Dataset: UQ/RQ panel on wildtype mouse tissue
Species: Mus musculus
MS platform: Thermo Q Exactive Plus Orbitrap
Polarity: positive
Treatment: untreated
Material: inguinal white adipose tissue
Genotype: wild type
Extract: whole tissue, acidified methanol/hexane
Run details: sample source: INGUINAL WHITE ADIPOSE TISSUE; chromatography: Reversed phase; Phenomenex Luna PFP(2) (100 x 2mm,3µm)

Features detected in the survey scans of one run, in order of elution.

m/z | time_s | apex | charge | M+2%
850.7 | 372 | 1.0e4 | - | -
725.5 | 372 | 9.5e3 | - | -
852.7 | 372 | 2.4e4 | - | -
738.5 | 372 | 9.4e3 | - | -
604.6 | 373 | 2.5e4 | 1 | -
766.6 | 373 | 1.8e4 | - | -
744.6 | 373 | 1.3e4 | - | -
649.5 | 373 | 1.1e4 | 1 | -
847.8 | 373 | 2.0e4 | - | -
608.6 | 373 | 1.3e4 | - | -
976.8 | 373 | 9.7e3 | - | -
638.6 | 374 | 4.0e4 | - | -
602.5 | 374 | 4.0e4 | - | -
688.5 | 374 | 2.1e4 | - | -
656.5 | 374 | 1.2e4 | - | -
964.7 | 374 | 1.2e4 | - | -
763.5 | 374 | 8.9e3 | - | -
676.4 | 375 | 4.0e4 | - | -
613.6 | 375 | 2.6e4 | - | -
857.7 | 375 | 2.2e4 | - | -
654.6 | 375 | 2.0e4 | - | -
636.6 | 375 | 1.7e4 | - | -
731.5 | 375 | 1.5e4 | - | -
988.7 | 375 | 1.4e4 | 1 | -
704.5 | 375 | 1.3e4 | - | -
817.6 | 375 | 1.2e4 | - | -
609.6 | 375 | 1.2e4 | - | -
664.6 | 375 | 1.2e4 | - | -
962.7 | 375 | 2.3e4 | - | -
771.5 | 375 | 9.3e3 | - | -
897.2 | 376 | 1.5e4 | - | -
618.6 | 376 | 1.0e4 | - | -
650.4 | 377 | 3.6e4 | - | -
848.8 | 377 | 3.3e4 | - | -
880.7 | 377 | 2.5e4 | - | -
659.5 | 377 | 2.1e4 | - | -
639.6 | 377 | 1.9e4 | - | -
829.6 | 377 | 1.5e4 | - | -
987.7 | 377 | 1.4e4 | - | -
854.7 | 377 | 1.4e4 | - | -
958.7 | 377 | 9.7e3 | - | -
939.2 | 377 | 2.3e4 | - | -
672.5 | 377 | 2.2e4 | - | -
951.2 | 377 | 2.0e4 | 1 | -
910.2 | 378 | 1.4e4 | 1 | -
754.5 | 378 | 8.9e3 | - | -
684.4 | 378 | 8.8e3 | - | -
628.5 | 379 | 2.6e4 | - | -
938.2 | 379 | 2.5e4 | - | -
633.5 | 379 | 1.2e4 | - | -
656.5 | 379 | 1.2e4 | - | -
818.6 | 379 | 9.9e3 | - | -
871.2 | 379 | 9.3e3 | - | -
600.5 | 380 | 3.9e4 | - | -
826.7 | 380 | 3.6e4 | - | -
829.7 | 380 | 2.0e4 | 1 | -
639.6 | 380 | 1.9e4 | - | -
624.4 | 380 | 1.5e4 | - | -
884.2 | 380 | 1.4e4 | - | -
898.2 | 380 | 1.2e4 | - | -
682.6 | 380 | 1.1e4 | - | -
674.5 | 380 | 1.1e4 | - | -
862.7 | 380 | 9.9e3 | - | -
918.2 | 380 | 9.2e3 | - | -
696.7 | 381 | 4.3e4 | - | -
688.5 | 381 | 2.1e4 | - | -
822.7 | 381 | 1.5e4 | - | -
905.2 | 382 | 1.2e4 | - | -
690.5 | 382 | 1.1e4 | - | -
700.5 | 382 | 9.9e3 | - | -
830.7 | 382 | 9.4e3 | - | -
912.2 | 382 | 2.1e4 | - | -
926.8 | 382 | 2.1e4 | - | -
611.6 | 382 | 1.8e4 | - | -
697.7 | 383 | 3.0e4 | - | -
926.2 | 383 | 2.1e4 | - | -
794.6 | 383 | 9.0e3 | - | -
644.5 | 383 | 2.2e4 | - | -
758.6 | 383 | 1.1e4 | - | -
885.2 | 383 | 1.0e4 | - | -
854.7 | 384 | 1.8e4 | - | -
799.7 | 384 | 1.6e4 | - | -
794.7 | 384 | 1.4e4 | - | -
636.6 | 384 | 1.4e4 | - | -
829.6 | 384 | 1.3e4 | - | -
703.5 | 384 | 9.9e3 | - | -
609.6 | 384 | 9.8e3 | - | -
925.2 | 385 | 2.8e4 | - | -
815.7 | 385 | 2.6e4 | 1 | -
899.2 | 385 | 1.4e4 | - | -
656.5 | 385 | 1.1e4 | - | -
913.2 | 385 | 1.4e4 | - | -
674.4 | 385 | 1.4e4 | - | -
673.5 | 385 | 1.4e4 | - | -
714.7 | 385 | 8.8e3 | - | -
805.6 | 386 | 9.2e3 | - | -
697.7 | 386 | 4.4e4 | - | -
615.6 | 387 | 3.2e4 | 1 | -
857.6 | 387 | 1.7e4 | - | -
822.7 | 387 | 1.2e4 | - | -
